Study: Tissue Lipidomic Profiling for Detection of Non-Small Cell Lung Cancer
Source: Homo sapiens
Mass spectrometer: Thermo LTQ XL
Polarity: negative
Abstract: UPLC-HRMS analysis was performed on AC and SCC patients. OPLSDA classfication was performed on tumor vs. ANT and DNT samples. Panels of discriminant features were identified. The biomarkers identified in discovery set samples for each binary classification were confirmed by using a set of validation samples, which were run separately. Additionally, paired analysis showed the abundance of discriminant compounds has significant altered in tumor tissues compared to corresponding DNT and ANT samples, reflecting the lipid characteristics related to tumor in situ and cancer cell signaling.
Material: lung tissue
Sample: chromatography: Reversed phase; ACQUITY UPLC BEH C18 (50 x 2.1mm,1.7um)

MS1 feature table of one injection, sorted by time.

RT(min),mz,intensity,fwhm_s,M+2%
3.18,728.4880,2.5e5,10,-
3.18,459.1444,2.1e5,10,-
3.18,842.5184,2.1e5,16,-
3.18,120.0190,2.0e5,75,-
3.18,180.8586,1.9e5,18,-
3.18,455.1458,1.8e5,7,-
3.18,369.1209,1.8e5,15,-
3.18,470.1264,1.7e5,13,-
3.18,837.5291,1.7e5,13,-
3.18,379.3220,1.7e5,14,-
3.18,460.1458,1.6e5,9,-
3.18,765.4715,1.6e5,12,-
3.18,353.2006,1.6e5,14,-
3.18,593.4792,1.5e5,9,-
3.18,575.4684,1.5e5,10,-
3.18,187.0617,1.5e5,69,-
3.18,463.1468,1.5e5,9,-
3.18,547.3654,1.4e5,10,-
3.18,165.0189,1.3e5,19,-
3.18,162.9814,1.3e5,62,-
3.18,264.0773,1.3e5,9,-
3.18,775.4769,1.2e5,12,-
3.18,433.3455,1.2e5,8,-
3.18,211.0619,1.2e5,52,-
3.18,289.0726,1.2e5,89,-
3.18,782.4978,1.2e5,10,-
3.18,126.0184,1.2e5,21,-
3.18,196.0508,1.2e5,22,-
3.18,292.0552,1.1e5,62,-
3.18,696.4615,1.1e5,10,-
3.18,668.4302,1.1e5,10,-
3.18,170.0462,1.1e5,62,-
3.18,115.0023,1.1e5,18,-
3.18,455.3189,1.1e5,7,-
3.18,457.1442,1.1e5,8,-
3.18,654.4157,1.1e5,7,-
3.18,215.0568,1.0e5,26,-
3.18,166.0400,1.0e5,49,-
3.18,358.9520,9.9e4,13,-
3.18,724.4629,9.8e4,8,-
3.18,757.4659,9.5e4,14,-
3.18,179.0349,9.2e4,40,-
3.18,389.1196,9.2e4,11,-
3.18,495.3153,8.6e4,12,-
3.18,159.9746,7.8e4,9,-
3.18,241.0728,7.7e4,31,-
3.18,164.9932,7.4e4,17,-
3.18,840.5017,7.2e4,64,-
3.18,125.0231,6.1e4,124,-
3.20,182.0743,6.3e5,17,-
3.20,789.5297,4.8e5,13,32
3.20,785.4975,4.7e5,14,-
3.20,311.1689,4.3e5,13,-
3.20,856.5359,4.0e5,15,-
3.20,265.0735,3.9e5,12,-
3.20,235.0626,3.9e5,13,-
3.20,108.0189,3.3e5,17,-
3.20,820.5146,3.1e5,12,-
3.20,173.0459,3.0e5,144,-
3.20,761.4983,2.9e5,12,-
3.20,750.4730,2.5e5,12,-
3.20,763.5133,2.4e5,15,-
3.20,595.4950,2.4e5,12,-
3.20,197.0462,2.2e5,65,-
3.20,231.9312,2.2e5,18,-
3.20,242.1759,2.1e5,10,-
3.20,827.5078,2.1e5,14,-
3.20,854.5209,1.9e5,17,-
3.20,760.4891,1.9e5,12,-
3.20,122.0234,1.8e5,244,-
3.20,793.4871,1.8e5,12,-
3.20,759.4833,1.7e5,14,-
3.20,182.0463,1.7e5,64,-
3.20,425.3640,1.6e5,8,-
3.20,624.4249,1.5e5,16,-
3.20,189.0410,1.5e5,30,-
3.20,695.5614,1.5e5,11,-
3.20,337.2056,1.4e5,15,-
3.20,271.0743,1.4e5,18,-
3.20,307.0669,1.4e5,17,-
3.20,175.0614,1.4e5,38,-
3.20,134.8638,1.4e5,19,-
3.20,171.0190,1.3e5,176,-
3.20,248.0576,1.3e5,143,-
3.20,100.9322,1.3e5,12,-
3.20,152.0342,1.3e5,17,-
3.20,198.0665,1.2e5,47,-
3.20,870.5496,1.2e5,34,-
3.20,184.0619,1.2e5,70,-
3.20,109.9982,1.1e5,45,-
3.20,297.1532,1.1e5,13,-
3.20,275.0401,1.1e5,31,-
3.20,808.5134,1.1e5,8,-
3.20,212.0459,9.8e4,61,-
3.20,782.4666,9.5e4,14,-
3.20,236.0573,9.4e4,34,-
3.20,189.0297,9.1e4,29,-
3.20,274.0736,9.1e4,10,-
3.20,886.5434,9.1e4,7,-
3.20,738.4724,9.0e4,9,-
